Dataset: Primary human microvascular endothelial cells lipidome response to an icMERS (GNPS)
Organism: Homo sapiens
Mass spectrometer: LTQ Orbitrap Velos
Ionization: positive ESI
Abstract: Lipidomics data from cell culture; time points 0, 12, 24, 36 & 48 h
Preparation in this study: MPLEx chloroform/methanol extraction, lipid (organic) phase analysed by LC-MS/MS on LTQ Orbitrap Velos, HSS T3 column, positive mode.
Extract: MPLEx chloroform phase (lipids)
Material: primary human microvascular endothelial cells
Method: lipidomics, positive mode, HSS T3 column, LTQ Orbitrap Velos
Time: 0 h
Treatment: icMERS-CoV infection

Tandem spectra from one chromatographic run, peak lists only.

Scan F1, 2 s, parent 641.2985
```text
177.1299 = 2
207.2182 = 3
249.1902 = 6
260.2879 = 2
267.3124 = 44
290.1354 = 2
293.0598 = 2
296.9629 = 2
334.7835 = 3
336.1616 = 2
337.2616 = 2
339.8948 = 21
351.1373 = 2
442.2660 = 1
446.4587 = 2
455.4249 = 2
456.5545 = 2
469.7676 = 2
480.3932 = 2
514.5911 = 2
519.1681 = 2
529.3181 = 2
536.9370 = 2
537.9374 = 2
553.4573 = 1
579.5382 = 2
593.1902 = 2
596.7021 = 2
606.6036 = 2
609.2112 = 2
611.0649 = 1
612.1012 = 2
621.8989 = 3
622.8045 = 5
624.2345 = 100
633.6127 = 1
```

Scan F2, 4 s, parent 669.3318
```text
167.1380 = 3
179.1281 = 3
190.9825 = 2
277.2184 = 6
281.1094 = 2
285.9359 = 2
289.0341 = 2
295.2658 = 79
309.1653 = 3
312.2719 = 3
325.8984 = 2
333.3275 = 2
338.0458 = 2
339.1782 = 2
340.0359 = 32
362.9417 = 2
367.2355 = 3
369.2392 = 2
484.5469 = 8
494.6581 = 2
502.0555 = 2
546.9357 = 2
565.9071 = 2
588.4864 = 2
592.0950 = 2
593.1544 = 3
607.1854 = 2
609.5118 = 2
613.5983 = 2
633.9090 = 2
639.2567 = 2
649.7247 = 3
650.5873 = 5
651.4031 = 16
652.3914 = 100
659.1296 = 2
```

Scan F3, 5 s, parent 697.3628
```text
209.2221 = 3
214.7503 = 3
247.1984 = 3
305.2945 = 24
309.0363 = 4
322.3423 = 4
323.2767 = 100
339.1635 = 4
340.0729 = 34
384.9686 = 3
392.2584 = 3
495.1243 = 3
508.3365 = 3
512.4028 = 5
550.3545 = 3
560.5482 = 3
574.5441 = 3
578.0446 = 3
579.4643 = 3
590.2178 = 3
594.4813 = 3
607.5287 = 3
636.8904 = 3
637.7885 = 3
647.2305 = 3
650.3044 = 5
652.2069 = 3
662.7435 = 4
664.0910 = 3
670.0057 = 3
675.7695 = 4
677.1754 = 5
678.6659 = 3
680.1836 = 86
681.0191 = 4
689.0994 = 4
```

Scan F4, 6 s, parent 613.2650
```text
137.1092 = 3
151.0117 = 3
192.0612 = 3
217.1986 = 4
239.2324 = 31
250.8463 = 4
256.2343 = 4
264.2271 = 8
313.0425 = 3
339.8956 = 18
354.9454 = 5
356.1904 = 5
356.9997 = 5
358.0962 = 9
367.1250 = 5
371.3040 = 4
373.9206 = 4
435.2148 = 3
482.9413 = 3
491.8753 = 3
505.3878 = 8
509.2332 = 3
511.1150 = 3
515.2155 = 5
527.6039 = 4
536.8637 = 3
538.8706 = 4
539.7708 = 3
551.3157 = 3
555.3577 = 3
557.4897 = 4
570.4310 = 4
576.0601 = 3
578.2673 = 3
595.0786 = 12
596.1492 = 100
```

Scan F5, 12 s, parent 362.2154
```text
78.9899 = 17
82.9784 = 13
97.0278 = 33
108.9679 = 17
110.9835 = 13
113.0818 = 14
114.9269 = 11
123.0056 = 16
125.1499 = 10
137.0253 = 13
143.1572 = 13
152.9620 = 24
168.9425 = 16
170.9581 = 19
181.1713 = 13
219.1084 = 13
232.1277 = 33
245.2004 = 19
251.1625 = 10
257.1859 = 14
269.2313 = 13
271.1778 = 13
281.2202 = 25
283.0352 = 15
283.9221 = 11
286.7041 = 11
299.1357 = 78
302.0687 = 25
304.2398 = 17
317.1483 = 94
319.9385 = 11
327.1693 = 19
337.7217 = 12
344.2013 = 56
345.1696 = 100
346.1568 = 14
```

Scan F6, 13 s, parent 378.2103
```text
78.8837 = 13
94.9729 = 13
97.0230 = 34
98.9133 = 33
101.0765 = 11
113.0570 = 28
114.9030 = 49
123.0505 = 21
124.9482 = 28
136.8374 = 14
139.0362 = 22
156.9816 = 21
171.0487 = 21
173.1846 = 13
183.2002 = 22
191.2368 = 14
209.9653 = 13
215.0014 = 14
215.8259 = 16
221.1297 = 16
227.2127 = 14
243.9818 = 16
247.2316 = 16
248.2658 = 25
250.2595 = 13
261.1277 = 11
265.1353 = 12
275.1651 = 16
290.1775 = 17
297.0007 = 23
315.1209 = 100
325.1774 = 17
333.2115 = 50
360.2610 = 44
361.1381 = 77
362.8954 = 14
```

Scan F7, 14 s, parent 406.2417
```text
96.9893 = 17
99.0310 = 8
109.1080 = 9
111.1417 = 9
112.8954 = 17
123.0357 = 19
125.0720 = 21
127.0511 = 10
137.0209 = 10
143.0725 = 10
153.0455 = 10
155.1208 = 9
157.1584 = 18
187.2012 = 9
200.9530 = 11
209.1679 = 13
215.7692 = 13
221.1366 = 9
247.0447 = 11
259.1617 = 8
260.2339 = 9
276.1473 = 66
318.3288 = 10
322.2842 = 10
325.0819 = 26
332.2349 = 20
339.0967 = 9
343.1522 = 100
346.1798 = 11
359.2701 = 10
360.3934 = 15
361.2259 = 38
371.2946 = 19
378.0672 = 11
388.3411 = 36
389.2108 = 40
```

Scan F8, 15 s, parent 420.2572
```text
97.0458 = 23
99.0840 = 15
108.9886 = 28
113.0098 = 19
130.8870 = 11
139.0530 = 12
140.9594 = 11
143.0649 = 11
155.1869 = 12
169.0319 = 17
171.0508 = 15
181.1099 = 14
183.2321 = 14
203.1781 = 16
213.1736 = 24
215.0896 = 13
232.1200 = 21
265.1646 = 14
275.2676 = 11
290.2144 = 54
293.1924 = 17
294.1375 = 11
296.1201 = 11
299.0526 = 18
315.1784 = 15
328.9380 = 14
339.2601 = 20
340.8453 = 21
357.1637 = 100
372.8476 = 13
375.1629 = 88
378.8905 = 12
385.2121 = 31
390.3759 = 11
402.2132 = 53
403.2762 = 66
```

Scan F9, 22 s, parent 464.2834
```text
97.1182 = 18
99.0248 = 18
113.0410 = 22
123.0746 = 25
139.1555 = 18
155.0973 = 21
157.0737 = 21
165.1510 = 11
169.1278 = 10
177.1761 = 12
183.0367 = 16
195.1535 = 11
197.1862 = 18
201.0727 = 11
223.1861 = 10
228.9945 = 20
260.2354 = 10
273.2510 = 14
327.2259 = 17
334.2039 = 76
343.2022 = 15
355.2509 = 10
359.2211 = 13
375.3363 = 24
383.2817 = 39
385.2942 = 14
390.3804 = 26
401.2372 = 100
404.3909 = 16
417.4578 = 24
418.4902 = 18
419.2403 = 90
420.1530 = 10
429.2086 = 15
446.2843 = 38
447.1401 = 37
```

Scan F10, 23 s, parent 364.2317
```text
101.0278 = 22
111.0693 = 16
113.0915 = 8
115.1484 = 37
123.1045 = 26
125.0644 = 23
126.8959 = 15
139.1571 = 15
143.0581 = 15
146.1562 = 9
165.0264 = 13
169.1082 = 59
183.1829 = 9
185.0152 = 23
191.0036 = 11
200.9586 = 18
203.1702 = 9
205.0294 = 10
211.0186 = 9
232.1276 = 16
234.2263 = 12
243.1917 = 9
251.1921 = 54
260.1567 = 9
261.2029 = 8
273.2933 = 12
274.2495 = 10
276.2740 = 23
283.2411 = 33
290.2102 = 14
294.2975 = 8
301.0759 = 72
319.2094 = 34
346.2864 = 100
347.2749 = 20
349.1744 = 9
```

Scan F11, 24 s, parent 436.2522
```text
97.0693 = 17
99.0890 = 8
113.1432 = 7
115.0158 = 10
123.0076 = 11
125.0082 = 6
139.1092 = 9
157.1513 = 9
165.2101 = 7
167.0436 = 6
169.0902 = 7
179.1380 = 6
189.1427 = 10
197.1623 = 7
246.2062 = 8
273.1048 = 10
276.2866 = 8
306.1537 = 22
315.1883 = 6
324.1651 = 6
331.0219 = 6
337.1387 = 9
339.1765 = 6
348.3051 = 10
355.2431 = 26
357.1156 = 12
362.1779 = 9
372.3121 = 6
373.2098 = 45
390.2301 = 12
391.3165 = 100
392.3203 = 6
401.3510 = 7
418.3034 = 21
419.1415 = 18
428.2307 = 8
```

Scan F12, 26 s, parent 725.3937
```text
216.0859 = 13
231.1799 = 17
299.9464 = 14
331.3490 = 13
340.0358 = 53
350.8593 = 18
387.9323 = 20
393.1269 = 33
407.2239 = 27
448.4024 = 17
468.0377 = 26
479.0431 = 23
481.4749 = 24
495.3825 = 33
498.6096 = 13
518.1383 = 24
536.4208 = 28
539.3180 = 30
540.5139 = 45
569.0527 = 19
577.3418 = 14
585.1536 = 18
612.8500 = 15
614.1793 = 32
637.5688 = 21
644.6841 = 20
645.3879 = 14
649.6425 = 20
662.4435 = 15
665.3372 = 20
667.5001 = 16
682.8486 = 16
699.0610 = 36
706.6152 = 51
707.6669 = 100
708.5131 = 100
```

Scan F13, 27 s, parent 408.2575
```text
95.0899 = 13
109.0683 = 12
109.9749 = 9
113.0747 = 24
115.0431 = 15
117.0933 = 9
123.1201 = 14
129.0261 = 9
137.0815 = 16
141.1190 = 11
143.1094 = 15
157.1747 = 11
158.0800 = 10
165.1261 = 10
169.1277 = 13
181.1119 = 11
185.1968 = 11
187.1568 = 11
209.0894 = 11
222.0919 = 11
232.2209 = 9
250.2147 = 11
278.1734 = 23
307.2048 = 9
319.9567 = 11
321.2311 = 11
329.2327 = 14
345.2652 = 48
350.3677 = 11
357.3138 = 13
361.4145 = 12
363.3009 = 39
372.1332 = 27
373.2076 = 15
390.1773 = 100
391.2279 = 36
```

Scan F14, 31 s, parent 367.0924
```text
123.0272 = 3
139.1718 = 1
151.1816 = 2
159.0407 = 1
163.1591 = 2
165.0853 = 2
179.1492 = 1
181.0084 = 1
189.1151 = 1
235.2000 = 1
237.1672 = 2
247.2245 = 1
251.1410 = 2
261.0538 = 1
265.0860 = 1
267.1649 = 1
268.2724 = 1
269.2646 = 1
279.2224 = 1
291.1340 = 2
293.2057 = 3
306.8698 = 2
307.9303 = 5
309.0102 = 100
309.9601 = 2
310.9337 = 1
321.2527 = 2
323.2798 = 1
331.2667 = 3
337.3588 = 1
339.3252 = 4
340.0503 = 33
349.2709 = 14
350.2656 = 2
```

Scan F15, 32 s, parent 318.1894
```text
95.1161 = 15
99.0956 = 15
101.0125 = 10
109.0865 = 4
113.1037 = 13
115.0990 = 11
123.0814 = 11
125.1106 = 7
127.1188 = 11
137.0674 = 4
143.0232 = 10
153.1525 = 9
155.0741 = 10
157.0098 = 24
159.1732 = 4
161.0822 = 4
163.0704 = 9
165.1749 = 5
167.1253 = 6
169.1315 = 7
171.1892 = 6
185.0818 = 5
193.0902 = 7
212.8456 = 8
227.2327 = 4
237.2692 = 5
243.1638 = 6
254.0433 = 5
255.0463 = 28
272.9182 = 30
275.0240 = 5
276.3473 = 6
283.0137 = 20
299.1675 = 6
300.3328 = 20
301.1148 = 100
```

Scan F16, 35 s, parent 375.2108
```text
97.0771 = 5
99.0944 = 4
111.1366 = 6
112.1251 = 6
123.1397 = 8
127.0913 = 8
169.2126 = 10
193.2019 = 5
199.0738 = 5
220.1760 = 6
229.0716 = 11
237.0461 = 8
243.1119 = 8
273.0234 = 8
275.1357 = 10
277.1701 = 7
288.2477 = 4
293.2859 = 89
294.1750 = 11
295.1045 = 5
296.3593 = 8
298.2877 = 15
302.2437 = 63
312.2700 = 34
314.0183 = 5
319.2033 = 9
330.2285 = 35
331.2921 = 11
331.9219 = 5
339.4091 = 7
340.0745 = 15
346.8148 = 6
357.1756 = 57
358.2680 = 100
359.2331 = 8
365.9896 = 4
```

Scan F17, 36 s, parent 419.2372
```text
123.0983 = 12
127.1381 = 40
137.0668 = 20
149.1360 = 9
152.0615 = 10
185.9975 = 12
211.1086 = 9
215.1855 = 9
216.1942 = 10
217.1361 = 15
237.1295 = 19
247.1942 = 14
256.1713 = 9
265.1382 = 11
269.1464 = 10
275.0941 = 60
286.9850 = 9
304.8054 = 17
314.1735 = 15
331.2054 = 14
338.3015 = 16
338.9400 = 9
355.4177 = 26
356.2989 = 44
359.2991 = 20
360.1931 = 8
363.1280 = 12
373.1357 = 22
374.1739 = 30
374.9478 = 22
377.3993 = 16
383.1019 = 21
384.3137 = 19
391.0122 = 9
401.2795 = 100
402.2798 = 65
```

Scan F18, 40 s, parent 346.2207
```text
95.1122 = 6
97.1339 = 4
109.1280 = 11
116.9800 = 10
137.1700 = 7
141.8676 = 3
165.1449 = 5
169.0512 = 9
178.1123 = 6
183.0131 = 4
195.1769 = 9
214.1430 = 12
219.1983 = 4
222.1082 = 17
241.1816 = 5
257.1626 = 15
265.2846 = 4
267.1830 = 10
268.1972 = 7
269.2600 = 5
272.2901 = 11
275.2000 = 6
283.1696 = 42
286.1619 = 11
295.1574 = 15
301.1366 = 46
301.8324 = 14
304.2145 = 8
307.1254 = 6
310.0854 = 9
311.3517 = 5
316.0217 = 9
328.7011 = 27
329.3021 = 100
330.1987 = 6
344.2682 = 7
```

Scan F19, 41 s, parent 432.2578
```text
99.0930 = 15
109.0623 = 12
149.0865 = 25
156.0123 = 14
207.0465 = 17
213.1025 = 19
226.8964 = 12
228.1234 = 13
247.1675 = 14
268.2229 = 14
270.3035 = 14
275.1951 = 42
287.3241 = 20
289.2643 = 57
293.3653 = 19
313.1601 = 22
313.9471 = 15
315.0188 = 14
317.1035 = 11
320.9842 = 28
322.0021 = 11
323.0583 = 12
366.3540 = 11
370.3943 = 19
371.2376 = 15
373.1941 = 30
373.9346 = 14
375.0607 = 19
382.1828 = 12
387.3072 = 20
388.4298 = 33
391.0179 = 11
405.4904 = 13
415.2745 = 99
416.2611 = 100
417.3741 = 23
```

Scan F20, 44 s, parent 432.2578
```text
97.0956 = 6
113.1313 = 6
115.1046 = 5
123.1639 = 10
137.1538 = 6
157.0153 = 9
164.9119 = 5
167.1501 = 5
171.1718 = 8
183.2100 = 5
188.2389 = 7
197.0203 = 8
211.0216 = 8
213.1547 = 5
267.1851 = 6
275.1474 = 8
302.3084 = 6
320.9122 = 6
322.9597 = 6
329.1911 = 11
330.2485 = 7
341.1688 = 7
351.1900 = 13
353.2720 = 9
355.2138 = 7
365.2463 = 5
369.2267 = 30
372.2313 = 7
381.3184 = 8
387.3399 = 33
388.4587 = 7
396.0880 = 7
397.1991 = 12
414.0803 = 17
415.2068 = 100
417.1229 = 5
```

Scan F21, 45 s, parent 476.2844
```text
113.0949 = 8
124.0668 = 10
133.0525 = 8
135.0627 = 8
211.0212 = 8
243.8690 = 7
249.1302 = 9
251.1607 = 11
267.3142 = 11
269.2924 = 12
273.0428 = 14
278.9586 = 9
281.1795 = 8
290.3165 = 7
306.2389 = 8
319.9599 = 9
357.1964 = 12
379.3208 = 7
389.3431 = 9
400.0158 = 8
401.3041 = 15
403.4535 = 8
404.2516 = 10
413.4295 = 12
414.3566 = 14
417.2523 = 9
418.3785 = 10
419.1704 = 14
426.0751 = 9
431.3264 = 10
432.1534 = 16
432.9181 = 18
441.2626 = 9
445.3163 = 13
459.3425 = 100
460.2792 = 57
```

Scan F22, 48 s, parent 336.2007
```text
111.1046 = 45
139.1422 = 8
157.0555 = 9
163.0251 = 7
164.1348 = 9
171.2106 = 14
181.0453 = 16
192.2082 = 5
214.9818 = 11
222.0813 = 8
226.1585 = 8
245.0541 = 11
247.2116 = 11
248.9686 = 5
273.1172 = 35
276.1879 = 16
277.0342 = 6
279.1837 = 5
290.1497 = 12
291.3380 = 19
296.0216 = 9
301.2667 = 7
302.7021 = 5
305.1645 = 10
307.9445 = 6
318.3636 = 100
319.2476 = 72
328.6743 = 18
```

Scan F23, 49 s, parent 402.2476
```text
113.0047 = 8
114.1073 = 6
137.1272 = 7
195.0837 = 10
197.2469 = 8
200.1497 = 9
211.1380 = 8
221.1890 = 16
239.2047 = 7
251.2881 = 6
255.1604 = 25
273.2185 = 13
277.1683 = 7
283.2201 = 10
285.1732 = 16
286.2833 = 8
287.0455 = 11
291.1737 = 8
299.1263 = 6
305.3504 = 18
326.1564 = 25
329.3837 = 9
340.3286 = 24
342.9781 = 17
343.6568 = 14
347.1866 = 10
357.4087 = 17
358.4011 = 40
359.2254 = 21
368.1207 = 21
371.4258 = 6
373.1334 = 8
382.9375 = 8
385.2977 = 100
386.3254 = 65
387.2505 = 13
```

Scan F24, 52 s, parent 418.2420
```text
101.0402 = 7
113.1502 = 11
115.1006 = 7
125.1554 = 4
139.1002 = 12
141.0959 = 8
143.1280 = 6
155.1858 = 5
157.1818 = 6
159.1433 = 5
165.0958 = 4
169.0921 = 7
184.8975 = 4
195.1134 = 6
207.0316 = 10
237.2793 = 4
255.2787 = 4
269.1238 = 6
299.3406 = 5
319.2550 = 6
327.1436 = 8
337.0795 = 7
341.4008 = 8
344.3655 = 8
355.1780 = 28
356.0627 = 5
358.9379 = 10
360.6649 = 6
362.2394 = 11
373.1980 = 70
374.1372 = 8
377.9560 = 6
383.4003 = 9
394.9972 = 4
400.0300 = 16
401.2924 = 100
```

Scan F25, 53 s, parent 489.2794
```text
154.1582 = 13
155.1587 = 18
158.1163 = 14
225.1547 = 26
269.1172 = 19
283.1091 = 32
287.1140 = 41
289.0425 = 17
331.9408 = 16
356.6719 = 23
362.3055 = 26
365.3134 = 19
367.2417 = 14
372.3374 = 14
375.3419 = 46
376.0258 = 18
389.3299 = 28
391.1868 = 49
401.1065 = 27
401.9043 = 24
405.1707 = 17
407.0847 = 20
410.3034 = 13
412.4526 = 14
415.1883 = 15
423.0720 = 16
424.9322 = 19
433.4553 = 27
434.2711 = 13
444.5465 = 71
453.3636 = 18
454.5027 = 29
462.8614 = 21
470.7714 = 52
471.4170 = 47
472.2441 = 100
```

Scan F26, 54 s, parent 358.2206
```text
113.0979 = 11
133.0614 = 11
137.1747 = 5
143.0330 = 5
160.9275 = 6
181.1010 = 8
191.1208 = 7
209.0541 = 7
212.9984 = 5
215.1238 = 5
227.1181 = 6
251.0951 = 17
255.1604 = 7
260.9812 = 6
267.0332 = 7
273.0375 = 5
273.8389 = 8
277.2415 = 5
281.1559 = 6
285.2508 = 15
296.1402 = 6
297.3014 = 10
299.3313 = 7
301.0133 = 6
303.2433 = 6
306.1026 = 6
313.1510 = 25
313.9142 = 10
314.9789 = 23
326.1429 = 8
331.4012 = 6
333.0604 = 11
335.7995 = 6
341.2343 = 100
342.1355 = 21
343.2183 = 21
```

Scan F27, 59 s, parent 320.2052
```text
73.0830 = 7
97.1121 = 29
99.0247 = 10
101.1349 = 17
109.1280 = 5
111.1338 = 15
113.1420 = 16
115.0383 = 15
123.1381 = 21
127.1402 = 9
130.9958 = 11
137.1806 = 17
157.0806 = 20
159.2010 = 15
165.0230 = 7
171.1190 = 7
173.1951 = 7
180.1187 = 5
181.2022 = 10
195.2162 = 5
217.0765 = 6
222.1801 = 5
227.1713 = 8
235.1263 = 5
238.1235 = 6
241.2854 = 7
243.0833 = 8
245.1700 = 9
257.1866 = 39
260.1516 = 17
260.9632 = 6
275.1856 = 32
277.1983 = 10
285.3561 = 42
292.7994 = 8
303.2164 = 100
```

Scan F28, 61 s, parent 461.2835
```text
114.0162 = 13
141.1248 = 42
149.1359 = 12
155.1269 = 38
172.1839 = 16
181.1875 = 25
197.9989 = 22
215.1068 = 12
255.0816 = 28
263.0972 = 17
267.2068 = 13
277.2482 = 20
280.9453 = 12
287.8876 = 22
289.1566 = 28
295.3202 = 14
303.1253 = 37
307.3574 = 17
331.2290 = 30
341.6905 = 17
357.3935 = 13
368.9720 = 18
380.2482 = 22
388.9927 = 15
398.2892 = 67
404.1665 = 20
410.2811 = 13
415.3138 = 51
416.1918 = 99
417.1808 = 29
420.9919 = 18
426.3740 = 52
443.2571 = 76
444.2220 = 100
445.1573 = 29
452.0440 = 17
```

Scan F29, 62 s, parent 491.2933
```text
111.1514 = 8
123.1064 = 16
124.1071 = 8
139.0296 = 9
141.1258 = 12
157.1616 = 10
167.1490 = 8
188.1998 = 18
199.1493 = 10
201.2359 = 11
215.0630 = 10
227.1880 = 9
247.0935 = 8
262.1305 = 12
271.1899 = 11
273.1767 = 9
285.1043 = 10
290.1880 = 10
305.1468 = 18
327.2216 = 9
346.2758 = 12
362.3506 = 23
372.1349 = 10
376.3401 = 9
387.3438 = 11
388.4092 = 16
391.3676 = 7
393.9283 = 7
410.9017 = 9
417.3682 = 8
429.2934 = 11
447.3586 = 75
448.9316 = 9
457.2967 = 38
474.2287 = 63
475.2681 = 100
```

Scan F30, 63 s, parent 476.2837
```text
125.0950 = 8
139.1238 = 8
153.0483 = 8
157.1026 = 7
174.1710 = 7
177.1327 = 9
185.1270 = 7
195.2324 = 7
209.0855 = 6
235.2491 = 6
245.2452 = 5
303.1466 = 6
309.3651 = 6
329.1177 = 6
335.3568 = 6
345.3579 = 8
346.2678 = 41
379.1770 = 6
388.2222 = 6
391.3603 = 8
395.2438 = 16
402.3283 = 9
403.2329 = 6
404.1405 = 10
413.1859 = 31
415.8839 = 6
417.1602 = 9
420.4578 = 16
429.1825 = 9
431.2546 = 14
432.1481 = 6
432.8474 = 7
435.0273 = 6
441.2830 = 42
458.2218 = 38
459.2408 = 100
```

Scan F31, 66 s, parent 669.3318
```text
165.1777 = 4
211.0267 = 5
234.2854 = 8
277.2352 = 8
279.0329 = 5
295.2898 = 95
305.2657 = 5
313.1710 = 4
340.0221 = 31
341.8181 = 16
391.3558 = 5
422.3247 = 6
437.1629 = 6
442.4709 = 7
482.0902 = 12
484.4796 = 16
509.2502 = 6
511.3022 = 5
539.5020 = 7
551.3557 = 4
565.4168 = 8
567.4968 = 5
571.4353 = 7
572.3420 = 8
584.4134 = 7
593.6814 = 6
599.8640 = 4
608.9778 = 10
609.9465 = 4
611.2719 = 12
612.5409 = 7
626.0706 = 5
649.4136 = 6
650.3975 = 5
651.7697 = 56
652.3929 = 100
```

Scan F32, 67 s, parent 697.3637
```text
211.0873 = 4
244.7433 = 4
260.9940 = 4
293.1917 = 8
305.3526 = 17
323.3490 = 80
340.1393 = 47
341.3966 = 5
419.2417 = 5
453.1244 = 5
459.0884 = 5
462.1663 = 5
497.3891 = 4
509.3681 = 10
512.4488 = 15
517.0231 = 4
520.2397 = 4
543.1280 = 8
551.0004 = 7
567.3414 = 10
579.0049 = 4
599.0646 = 8
607.0359 = 6
608.9960 = 9
610.3929 = 14
621.1559 = 5
632.0055 = 4
634.0933 = 4
637.8095 = 13
639.4304 = 6
641.5191 = 11
645.3945 = 8
652.7366 = 17
653.4007 = 5
678.8970 = 36
680.1877 = 100
```

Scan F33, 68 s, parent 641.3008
```text
164.0816 = 4
221.1983 = 4
259.0399 = 5
267.2713 = 36
267.9948 = 6
292.9547 = 6
307.2011 = 9
309.2562 = 8
331.1248 = 4
339.2072 = 11
340.1487 = 18
347.1608 = 5
395.1492 = 10
411.1824 = 6
436.8116 = 6
437.6686 = 5
441.1487 = 6
452.2178 = 5
453.4176 = 5
456.5485 = 7
494.9351 = 8
511.4012 = 9
525.2275 = 12
537.3796 = 4
539.2634 = 7
542.4789 = 5
556.3691 = 4
579.4781 = 7
581.3292 = 8
595.2872 = 4
596.8260 = 11
597.9588 = 7
604.8780 = 6
623.2043 = 41
624.2676 = 100
633.8914 = 8
```

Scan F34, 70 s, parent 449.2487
```text
97.1160 = 20
101.0482 = 20
111.0260 = 12
113.0737 = 21
115.1317 = 17
123.0703 = 15
125.1394 = 14
139.0590 = 18
157.1532 = 29
168.9711 = 20
170.0942 = 13
171.0844 = 19
203.2017 = 12
215.1277 = 13
219.2607 = 14
231.0294 = 15
232.0731 = 19
244.9988 = 14
255.3050 = 13
260.3038 = 21
276.2527 = 13
320.1771 = 34
321.2192 = 16
329.1719 = 16
331.1220 = 14
350.1397 = 14
368.9777 = 18
385.1736 = 16
387.1554 = 63
392.4220 = 15
404.8925 = 57
414.6575 = 23
415.3423 = 38
432.3988 = 91
433.2488 = 100
434.1624 = 17
```

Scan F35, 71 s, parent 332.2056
```text
101.0230 = 2
109.1043 = 2
113.0705 = 4
121.0293 = 2
127.1367 = 4
135.0964 = 2
137.0766 = 3
146.1290 = 2
155.1241 = 3
157.1136 = 5
169.1863 = 6
185.1471 = 11
187.1657 = 4
199.1133 = 2
210.7718 = 3
213.2581 = 3
220.8701 = 2
229.1093 = 2
231.0529 = 2
234.2353 = 2
253.0054 = 2
255.1103 = 4
269.2456 = 25
273.2712 = 5
274.1127 = 4
287.1942 = 51
289.1187 = 2
291.8686 = 4
297.1383 = 16
305.1661 = 2
306.1778 = 2
308.9685 = 2
314.1546 = 15
315.1582 = 100
316.0003 = 5
330.1826 = 2
```

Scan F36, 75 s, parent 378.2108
```text
95.0805 = 25
97.1069 = 61
99.0709 = 56
101.1251 = 29
109.1319 = 45
111.1044 = 40
113.0456 = 62
113.9529 = 23
115.1135 = 67
123.1455 = 66
137.1243 = 23
138.1065 = 13
139.0290 = 28
141.0602 = 48
142.1584 = 17
157.1272 = 38
171.1675 = 18
179.1227 = 17
191.1920 = 17
219.1275 = 19
246.2348 = 15
248.2490 = 54
260.0864 = 18
277.2420 = 14
287.1881 = 20
295.3518 = 15
297.1680 = 19
301.1956 = 16
315.2883 = 48
319.3141 = 24
333.1927 = 56
341.9524 = 14
342.9810 = 30
360.3792 = 65
361.1469 = 100
363.1544 = 30
```

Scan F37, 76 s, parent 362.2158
```text
97.1355 = 10
99.0717 = 8
113.1354 = 22
115.1135 = 7
122.9438 = 15
125.0963 = 6
127.0770 = 8
137.1682 = 8
141.1445 = 12
142.9661 = 14
155.0498 = 7
157.1309 = 10
159.1687 = 7
181.2037 = 4
197.1066 = 4
215.1448 = 10
219.2412 = 7
230.1966 = 5
232.2233 = 7
259.2467 = 7
270.9169 = 5
276.0355 = 5
281.0035 = 7
288.3181 = 4
299.2291 = 31
303.3054 = 10
304.1321 = 7
311.1703 = 5
317.2315 = 26
319.1093 = 12
326.9683 = 11
330.2584 = 5
338.9696 = 5
343.2080 = 7
344.2729 = 30
345.1462 = 100
```

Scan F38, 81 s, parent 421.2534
```text
127.1216 = 6
132.1651 = 5
135.0840 = 7
137.0768 = 4
141.1515 = 5
149.0149 = 5
151.0687 = 10
197.1294 = 5
199.0603 = 4
219.1946 = 5
225.2603 = 9
227.1183 = 9
239.2810 = 4
245.0764 = 5
267.0219 = 7
281.2217 = 9
301.1366 = 5
322.9838 = 6
347.3431 = 5
353.0684 = 5
354.2595 = 8
355.0556 = 10
357.2782 = 5
361.1835 = 41
363.2335 = 15
370.2848 = 16
375.3057 = 5
376.3628 = 100
377.0698 = 10
377.9353 = 6
379.4080 = 8
386.3276 = 18
393.4617 = 4
394.9768 = 15
403.3262 = 62
404.2008 = 44
```

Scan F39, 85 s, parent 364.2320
```text
97.1013 = 32
101.0582 = 9
109.1439 = 22
115.1133 = 21
127.0557 = 11
139.0574 = 11
153.0692 = 9
166.9876 = 12
169.0756 = 15
171.1788 = 12
173.0562 = 14
203.1615 = 8
234.2751 = 12
235.1629 = 7
247.0161 = 7
248.0529 = 7
251.1798 = 20
267.2644 = 15
269.2587 = 8
273.0180 = 10
275.9603 = 19
278.2183 = 8
281.3141 = 7
282.1751 = 7
286.3420 = 12
287.2715 = 8
292.0347 = 7
293.1112 = 11
297.2139 = 11
301.3253 = 22
305.2518 = 14
308.2646 = 7
329.1086 = 27
336.4021 = 7
346.2621 = 100
347.2680 = 54
```

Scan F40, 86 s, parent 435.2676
```text
97.0823 = 15
111.0972 = 11
115.1477 = 13
123.1425 = 16
125.1331 = 16
151.0766 = 10
157.2061 = 9
165.0436 = 12
178.8472 = 14
183.1534 = 8
192.2043 = 7
205.0844 = 11
213.1469 = 8
215.1906 = 8
217.1292 = 11
232.1949 = 13
246.1555 = 7
251.1787 = 8
276.3045 = 10
295.0846 = 7
302.2150 = 9
306.2157 = 30
313.2007 = 8
321.0910 = 9
333.3241 = 8
335.6853 = 11
336.3106 = 7
346.3046 = 9
349.2146 = 9
357.1694 = 9
373.1444 = 22
376.2187 = 11
376.9090 = 17
391.3304 = 100
400.9983 = 13
419.3086 = 44
```
